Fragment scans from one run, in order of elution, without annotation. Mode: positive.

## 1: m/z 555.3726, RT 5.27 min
mz | Intensity
:-: | :-:
133.0856 | 6
145.0859 | 4
177.1130 | 3
189.1119 | 8
195.1279 | 2
199.1682 | 100
200.1715 | 13
201.1801 | 3
361.2577 | 3
506.2683 | 2
507.2739 | 2
555.3704 | 24

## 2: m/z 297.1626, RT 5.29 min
mz | Intensity
:-: | :-:
167.0675 | 3
175.0274 | 3
176.0703 | 4
189.0775 | 5
198.0810 | 3
199.1701 | 19
200.1700 | 2
207.0570 | 5
219.0563 | 3
220.0617 | 2
220.0956 | 12
225.0638 | 2
233.0748 | 4
237.0651 | 2
245.0680 | 3
251.0751 | 2
253.1373 | 2
263.0801 | 10
277.0908 | 2
279.9619 | 2
289.0950 | 2
297.1634 | 100

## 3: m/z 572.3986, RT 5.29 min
mz | Intensity
:-: | :-:
133.0859 | 4
177.1150 | 3
199.1689 | 100
200.1710 | 13
307.1078 | 2
341.1909 | 2
555.3743 | 45
556.3771 | 16
557.3795 | 2
572.4000 | 37

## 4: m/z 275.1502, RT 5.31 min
mz | Intensity
:-: | :-:
145.0149 | 3
167.0658 | 7
168.0813 | 2
171.0335 | 2
176.0670 | 3
178.0672 | 2
189.0446 | 3
189.0759 | 5
190.0822 | 1
198.0830 | 25
199.1682 | 19
207.0544 | 3
208.0565 | 2
219.0559 | 4
228.0173 | 2
231.1208 | 2
233.0690 | 2
237.0640 | 3
253.1312 | 2
263.0797 | 11
264.0903 | 2
275.1507 | 100

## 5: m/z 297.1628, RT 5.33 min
mz | Intensity
:-: | :-:
154.0560 | 2
167.0680 | 5
176.0718 | 2
189.0384 | 2
189.0776 | 7
199.1691 | 28
200.1731 | 2
201.0403 | 2
207.0524 | 3
211.0913 | 4
219.0556 | 7
220.0951 | 19
233.0669 | 2
237.0641 | 4
238.0640 | 2
245.0576 | 2
251.0794 | 2
263.0815 | 15
275.1538 | 2
281.0856 | 2
289.0943 | 3
297.1640 | 100

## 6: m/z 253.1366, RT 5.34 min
mz | Intensity
:-: | :-:
112.0252 | 2
136.9896 | 2
139.0539 | 2
154.0551 | 3
155.0667 | 2
163.0261 | 5
167.0660 | 3
175.0275 | 6
176.0704 | 50
177.0724 | 3
178.0769 | 2
179.0154 | 2
181.0390 | 5
199.1694 | 34
200.1721 | 2
207.0528 | 3
219.0536 | 11
220.0572 | 4
231.1216 | 2
237.0645 | 8
249.0690 | 2
253.1378 | 100

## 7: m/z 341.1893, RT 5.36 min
mz | Intensity
:-: | :-:
145.0492 | 2
175.0267 | 2
189.0399 | 3
199.1682 | 18
200.1686 | 3
202.0880 | 1
211.0911 | 7
219.0518 | 6
233.1030 | 8
237.0632 | 1
242.1107 | 2
251.0790 | 2
255.1179 | 8
263.0785 | 10
264.1196 | 8
277.0951 | 3
289.0966 | 2
307.1038 | 10
308.1049 | 1
319.1717 | 2
319.1939 | 1
341.1902 | 100

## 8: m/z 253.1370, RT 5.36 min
mz | Intensity
:-: | :-:
95.0829 | 8
107.0764 | 8
154.0579 | 9
163.0230 | 6
175.0243 | 5
176.0670 | 18
179.0186 | 5
189.0420 | 18
198.9289 | 10
199.1682 | 19
207.0480 | 6
208.0517 | 9
213.9414 | 6
216.9436 | 6
219.0466 | 11
232.9405 | 10
234.9555 | 16
236.9626 | 6
245.0692 | 16
250.9396 | 9
253.1362 | 100

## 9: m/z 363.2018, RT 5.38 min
mz | Intensity
:-: | :-:
176.0675 | 3
189.0437 | 6
189.0799 | 2
199.1695 | 12
200.1737 | 2
207.0545 | 5
211.0906 | 9
219.0525 | 4
233.0712 | 2
233.1007 | 6
245.0692 | 2
255.1187 | 5
263.0789 | 7
277.1310 | 7
286.1386 | 3
288.1437 | 2
289.0950 | 2
307.1054 | 3
308.1062 | 2
341.1853 | 3
351.1322 | 5
363.2031 | 100

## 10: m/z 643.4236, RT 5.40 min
mz | Intensity
:-: | :-:
133.0851 | 11
145.0852 | 3
177.1110 | 6
189.1090 | 5
199.1685 | 100
200.1731 | 13
331.2492 | 3
363.2072 | 2
595.3284 | 2
643.4255 | 41

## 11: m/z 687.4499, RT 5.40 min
mz | Intensity
:-: | :-:
89.0593 | 3
133.0847 | 11
145.0876 | 7
177.1111 | 6
178.1154 | 2
189.1136 | 8
195.1205 | 5
199.1696 | 100
200.1722 | 12
233.1351 | 3
239.1494 | 5
295.1758 | 3
334.1226 | 2
375.2774 | 3
385.2110 | 3
405.2810 | 2
484.2075 | 2
599.4159 | 2
621.3805 | 7
638.3534 | 4
639.3477 | 2
687.4512 | 50

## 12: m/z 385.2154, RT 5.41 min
mz | Intensity
:-: | :-:
85.1018 | 3
167.0646 | 10
189.0398 | 3
189.0747 | 5
199.1716 | 15
200.1734 | 6
201.0477 | 4
211.1003 | 4
219.0576 | 4
220.1052 | 3
228.0645 | 3
233.0641 | 5
233.1060 | 9
239.1357 | 3
251.0837 | 5
255.1153 | 9
277.1260 | 9
299.1423 | 8
307.1086 | 4
321.1277 | 4
370.2418 | 4
385.2165 | 100

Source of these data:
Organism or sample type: Homo sapiens
MS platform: maXis
Preparation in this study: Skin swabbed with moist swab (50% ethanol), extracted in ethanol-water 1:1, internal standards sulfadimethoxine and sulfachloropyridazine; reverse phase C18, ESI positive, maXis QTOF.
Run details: extract: ethanol-water 1:1; clinical group: healthy; method: C18 reverse phase, ESI positive, maXis; material: facial skin swab
Dataset: Shiseido skin samples
MassIVE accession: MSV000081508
